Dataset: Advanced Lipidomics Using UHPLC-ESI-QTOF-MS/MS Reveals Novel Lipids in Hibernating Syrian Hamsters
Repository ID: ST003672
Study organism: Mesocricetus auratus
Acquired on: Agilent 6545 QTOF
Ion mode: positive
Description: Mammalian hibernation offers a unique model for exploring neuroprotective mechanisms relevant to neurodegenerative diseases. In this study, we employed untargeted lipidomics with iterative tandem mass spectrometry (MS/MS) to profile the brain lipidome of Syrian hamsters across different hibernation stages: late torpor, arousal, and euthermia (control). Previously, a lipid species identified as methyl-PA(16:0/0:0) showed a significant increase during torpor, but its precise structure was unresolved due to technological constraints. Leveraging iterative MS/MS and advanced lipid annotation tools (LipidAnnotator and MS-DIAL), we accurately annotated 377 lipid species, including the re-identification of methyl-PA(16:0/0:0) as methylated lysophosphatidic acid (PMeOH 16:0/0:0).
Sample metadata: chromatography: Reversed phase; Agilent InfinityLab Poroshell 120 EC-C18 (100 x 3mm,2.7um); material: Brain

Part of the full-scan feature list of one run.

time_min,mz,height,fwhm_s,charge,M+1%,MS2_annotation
11.86,756.5906,2.7e4,5,1,41,C43H82NO7P [M+H]+
11.86,748.6212,1.1e4,4,1,43,
11.86,1674.3262,1.1e4,3,1,116,
11.86,664.6248,9.3e3,4,1,43,
11.86,1648.3107,8.9e3,3,1,109,
11.86,646.6127,7.9e3,3,1,38,
11.86,798.6394,3.5e3,4,-,-,
11.86,638.6079,3.4e3,5,1,54,
11.86,830.6782,2.3e3,6,1,56,
11.87,848.6611,3.0e5,5,1,52,
11.87,822.6443,1.1e5,5,1,44,
11.87,864.6325,9.8e3,5,1,52,
11.87,811.6757,5.3e3,7,-,-,
11.87,930.6609,3.9e3,6,1,58,
11.88,774.6377,3.8e4,5,1,43,
11.88,778.5716,4.6e3,7,1,43,
11.88,640.5875,4.0e3,23,1,48,
11.89,612.5561,1.9e4,3,1,33,DG 34:1; C37H70O5 [M+NH4]+
11.89,617.5112,1.7e4,4,1,35,
11.89,577.5187,8.1e3,3,1,35,
11.89,589.4607,3.2e3,29,1,43,
11.91,667.5268,1.4e4,4,1,42,
11.91,873.2665,1.2e4,3,1,88,
11.91,832.2396,5.5e3,3,-,-,
11.91,581.5614,3.4e3,18,-,-,
11.91,633.4854,2.8e3,3,-,-,
11.91,703.5980,2.3e3,3,1,48,
11.91,683.5004,2.3e3,3,-,-,
11.91,645.5439,2.1e3,3,1,40,
11.92,652.6363,1.5e5,4,1,38,
11.92,662.5720,3.0e4,4,1,43,
11.92,594.5819,2.5e4,3,1,39,
11.92,576.5710,1.2e4,4,1,45,
11.92,616.5637,7.3e3,4,-,-,
11.92,642.5789,1.9e3,5,-,-,
11.93,832.6663,2.9e5,4,1,53,
11.93,810.6839,2.9e5,4,1,50,C48H91NO8 [M+H]+
11.93,792.6716,4.1e4,4,1,46,
11.93,678.6507,2.2e4,5,1,44,
11.93,806.6486,1.7e4,4,1,44,
11.93,784.6655,1.6e4,4,1,45,
11.93,914.6659,4.1e3,4,1,56,
11.93,620.5971,3.9e3,5,1,44,
11.93,638.5726,3.0e3,5,1,44,
11.93,766.6555,2.9e3,4,1,55,
11.93,648.6277,2.7e3,3,-,-,
11.94,868.7373,3.1e5,4,1,56,
11.94,813.6868,2.3e5,4,1,50,
11.94,835.6687,3.3e4,4,-,-,C47H93N2NaO6P+
11.94,842.7191,1.7e4,4,1,46,
11.94,787.6694,1.5e4,4,1,48,
11.94,917.6654,2.3e3,3,-,-,
11.96,695.6760,2.2e3,5,-,-,
11.96,624.6106,2.0e3,8,-,-,
11.97,802.6781,1.1e5,3,1,54,
11.97,828.6935,6.5e4,4,1,57,C48H94NO9+
11.97,850.6758,6.0e4,3,1,50,C48H93NNaO9+
11.97,704.6668,3.0e4,4,1,48,
11.97,790.6325,2.1e4,4,1,42,
11.97,886.7455,1.8e4,4,1,52,
11.97,774.6014,5.3e3,3,1,43,
11.97,640.6222,5.1e3,3,1,37,
11.97,646.6122,4.2e3,4,-,-,
11.97,666.6386,3.2e3,4,-,-,
11.97,906.6609,3.1e3,3,1,40,
11.97,812.6138,2.0e3,4,1,42,
11.99,824.6602,9.8e4,4,1,46,
11.99,816.6497,9.3e4,5,1,42,
11.99,874.7023,3.2e4,5,1,51,
11.99,860.7301,2.7e4,3,1,49,
11.99,668.6190,7.0e3,22,1,52,
11.99,898.7444,5.1e3,4,1,56,
11.99,767.6006,4.9e3,3,1,47,
11.99,762.6445,4.6e3,3,1,42,
11.99,866.6489,3.0e3,5,1,51,
11.99,744.5901,2.2e3,4,1,59,
12.00,836.6618,7.8e4,3,1,44,
12.00,796.6668,2.6e4,3,1,53,
12.00,842.6637,1.4e4,5,1,47,
12.00,862.6744,1.3e4,4,1,54,
12.00,873.7339,1.0e4,3,-,-,
12.00,840.6921,6.7e3,4,1,53,
12.00,793.6169,6.6e3,3,1,50,
12.00,838.6296,6.6e3,6,1,50,
12.00,822.6814,5.6e3,3,1,48,
12.00,900.7163,5.4e3,5,1,52,
12.00,852.6344,4.5e3,4,-,-,
12.00,800.6176,3.3e3,4,1,41,
12.00,789.6688,2.7e3,6,-,-,
12.00,918.6635,2.4e3,4,1,47,
12.02,721.5081,9.6e4,22,1,44,
12.02,870.7519,6.3e4,4,1,46,
12.02,654.6502,2.9e3,4,1,47,
12.04,834.6814,8.7e4,4,1,49,
12.04,812.6988,5.4e4,4,-,-,C48H93NO8 [M+H]+
12.04,808.6642,1.4e4,4,1,44,
12.04,786.6818,1.0e4,4,1,48,
12.04,844.7350,8.4e3,4,1,49,
12.04,764.5736,2.3e3,15,-,-,
12.05,663.4542,2.8e4,24,1,42,
12.05,947.2865,1.5e4,3,1,90,
12.05,846.6801,7.9e3,4,1,49,
12.05,906.2602,4.5e3,3,1,87,
12.05,824.6968,3.8e3,3,1,65,
12.05,882.7501,3.6e3,3,1,64,
12.05,809.6149,2.3e3,4,-,-,
12.07,815.7010,3.6e4,5,1,56,
12.07,692.6670,9.2e3,5,1,40,
12.07,837.6834,7.8e3,4,-,-,
12.07,820.6634,5.5e3,5,1,54,
12.07,667.6456,2.6e3,14,-,-,
12.07,722.6777,2.5e3,4,1,43,
12.09,573.4660,1.2e4,27,1,36,
12.09,651.6512,5.7e3,5,1,45,
12.09,696.6497,3.2e3,23,1,49,
12.11,838.6772,1.9e4,4,-,-,
12.11,876.6906,7.0e3,3,1,57,
12.11,801.6807,2.2e3,6,-,-,
12.11,912.7617,2.0e3,3,-,-,
12.13,850.6767,1.5e5,4,1,50,
12.13,758.6073,4.7e4,4,1,41,
12.13,828.6941,4.7e4,4,1,47,C48H93NO9 [M+H]+
12.13,886.7469,3.8e4,4,1,53,
12.13,810.6834,3.8e4,4,1,49,
12.13,780.5884,1.3e4,4,1,49,
12.13,866.6487,9.9e3,4,1,48,
12.13,784.6226,7.8e3,5,1,50,C45H86NO7P [M+H]+
12.13,113.1075,7.4e3,384,-,-,
12.13,802.5697,4.5e3,6,1,52,
12.13,932.6775,3.0e3,4,1,60,
12.13,806.6031,2.5e3,5,1,48,
12.13,423.3363,1.9e3,12,-,-,
12.14,532.4393,4.6e3,34,1,35,
12.16,647.4593,3.1e4,5,1,42,
12.16,554.5508,2.9e4,6,1,34,
12.16,619.5266,3.1e3,4,-,-,
12.16,515.4127,3.0e3,35,-,-,
12.16,800.6531,2.5e3,6,-,-,
12.16,830.6644,2.3e3,6,-,-,
12.16,822.6792,2.1e3,3,-,-,
12.18,645.5429,1.3e4,4,1,45,
12.18,640.5878,7.3e3,5,1,55,
12.18,661.5168,4.2e3,4,-,-,
12.18,605.5499,2.7e3,4,1,46,
12.18,860.6972,2.1e3,5,-,-,
12.19,648.6295,3.4e4,4,1,44,Cer 42:2;O2; C42H81NO3 [M+H]+
12.19,834.6802,3.0e4,4,1,47,
12.19,630.6185,1.6e4,4,1,45,
12.19,812.6968,1.4e4,4,1,54,C48H93NO8 [M+H]+
12.19,1021.3043,9.8e3,3,1,97,
12.19,870.7505,6.2e3,4,1,61,
12.19,981.2781,2.8e3,3,1,77,
12.19,980.2768,2.5e3,3,-,-,
12.19,794.6857,2.3e3,4,1,71,
12.21,706.6841,2.3e5,4,1,47,
12.21,670.6115,2.3e4,4,1,45,
12.21,680.6663,9.2e3,4,1,46,
12.21,609.5927,3.7e3,18,1,47,
12.21,686.5841,3.3e3,4,1,57,
12.22,830.7082,2.0e4,3,1,53,C48H95NO9 [M+H]+
12.22,802.6674,4.8e3,7,1,53,
12.24,852.6905,3.3e4,5,1,52,
12.24,795.6322,4.0e3,5,-,-,
12.24,864.6903,2.9e3,4,1,54,
12.24,821.6470,2.7e3,5,-,-,
12.24,868.6635,2.5e3,5,1,56,
12.26,878.8156,3.0e3,6,1,55,
12.26,1030.7831,2.2e3,4,-,-,
12.29,836.6953,1.2e4,4,-,-,
12.29,815.7036,5.1e3,6,1,65,SM 42:1;O2; C47H95N2O6P [M+H]+
12.31,844.6793,8.3e3,7,1,48,PC 40:1; C48H94NO8P [M+H]+
12.31,709.7003,4.1e3,4,-,-,
12.31,628.3745,3.1e3,5,1,49,
12.31,870.6943,3.0e3,5,1,62,PC 42:2; C50H96NO8P [M+H]+
12.31,650.6437,2.1e3,4,-,-,
12.33,1096.3239,6.2e3,4,1,108,
12.33,1095.3230,5.3e3,4,-,-,
12.33,720.6967,3.6e3,4,-,-,
12.35,694.6812,2.9e3,4,1,64,
12.38,786.6375,3.4e3,4,1,51,
12.45,1169.3415,5.7e3,6,1,107,
12.47,582.5816,9.7e3,7,1,46,
12.47,906.8481,4.1e3,10,1,71,
12.52,708.6975,3.7e3,6,1,48,
12.52,637.6240,2.3e3,25,-,-,
12.54,773.6440,7.5e3,7,1,50,
12.59,1243.3597,4.7e3,4,1,122,
12.61,757.6502,9.4e4,6,1,43,
12.61,699.5961,1.1e4,7,1,45,
12.61,721.5772,4.0e3,4,1,40,
12.70,934.8796,2.3e3,10,1,72,
12.72,1317.3791,3.8e3,6,1,120,
12.78,853.6820,1.0e4,5,1,66,
12.86,1391.3979,2.6e3,5,1,133,
12.91,883.7349,2.0e3,15,1,50,
12.99,665.6554,2.2e3,23,-,-,
13.01,1466.4166,2.7e3,6,1,98,
13.15,1540.4347,1.9e3,5,1,114,
13.24,911.7662,3.1e3,15,1,55,
13.27,833.7348,2.0e3,11,1,49,
13.29,921.7487,1.6e5,5,1,65,
13.29,880.7201,1.8e4,5,1,64,
13.29,863.6928,6.6e3,5,1,61,
13.29,885.6747,6.4e3,5,1,58,
13.29,901.6493,2.5e3,5,1,89,
13.46,847.7492,2.2e3,13,1,59,
13.48,939.8001,2.6e3,21,1,59,
13.57,768.7076,1.9e3,11,1,58,
13.59,809.7342,5.0e3,8,1,50,
13.61,835.7500,3.0e3,11,1,64,
13.63,125.1073,1.1e4,369,-,-,
13.65,141.1386,4.4e3,380,-,-,
13.68,861.7654,3.7e3,11,1,66,
13.70,887.7806,1.9e3,12,1,59,
13.78,823.7492,4.6e3,13,1,60,C50H99N2O6+
13.78,138.1277,2.3e3,379,-,-,
13.81,782.7225,2.0e3,13,1,49,TG 45:0; C48H92O6 [M+NH4]+
13.85,849.7646,2.9e3,15,1,62,
13.88,875.7803,2.5e3,11,1,67,
13.90,139.1229,5.8e3,389,-,-,
13.90,989.8071,3.3e3,4,1,71,
14.04,837.7654,1.0e4,9,1,49,
14.04,796.7386,3.8e3,9,1,54,TG 46:0; C49H94O6 [M+NH4]+
14.07,941.8274,2.3e3,11,1,66,
14.09,863.7806,4.0e3,13,1,54,
14.09,915.8116,2.0e3,13,1,65,
14.09,822.7537,1.9e3,11,-,-,TG 48:1; C51H96O6 [M+NH4]+
14.11,889.7960,3.6e3,13,1,62,
14.28,877.7965,2.2e3,14,1,65,
14.29,851.7809,7.4e3,14,1,63,
14.29,810.7538,2.7e3,13,1,47,
14.31,127.1230,4.5e3,382,1,17,
14.55,943.8437,5.5e3,8,1,67,
14.56,917.8279,4.5e3,9,1,63,
14.59,865.7972,1.4e4,7,1,58,
14.59,824.7698,5.0e3,7,1,55,
14.59,891.8124,4.0e3,10,1,60,
14.90,879.8120,2.9e3,17,1,61,
14.98,402.3575,2.8e3,419,-,-,
15.25,893.8279,5.8e3,9,1,61,
15.25,852.8008,2.2e3,10,1,66,
15.38,130.1591,3.4e3,385,-,-,
15.41,110.0964,3.4e3,382,-,-,
15.52,142.1229,3.4e3,391,-,-,
15.69,105.0286,1.9e3,349,-,-,
15.79,170.1541,5.3e3,383,-,-,
16.02,921.8594,6.4e3,8,1,66,
16.02,880.8325,2.1e3,8,1,66,
16.36,304.2999,4.2e3,455,-,-,
16.62,213.0087,3.0e3,342,-,-,
16.96,949.8909,6.5e3,9,1,70,
16.96,908.8639,2.2e3,9,1,69,TG 54:0; C57H110O6 [M+NH4]+
17.24,116.1437,2.3e3,369,-,-,
17.82,111.0916,8.1e3,369,-,-,
17.90,156.1382,3.1e3,383,-,-,
17.95,241.0033,5.0e3,346,-,-,
17.95,104.9923,2.2e3,360,-,-,
17.96,268.9986,3.4e3,5,-,-,
17.96,102.1278,2.6e4,369,1,9,
18.02,164.9212,2.5e3,5,-,-,
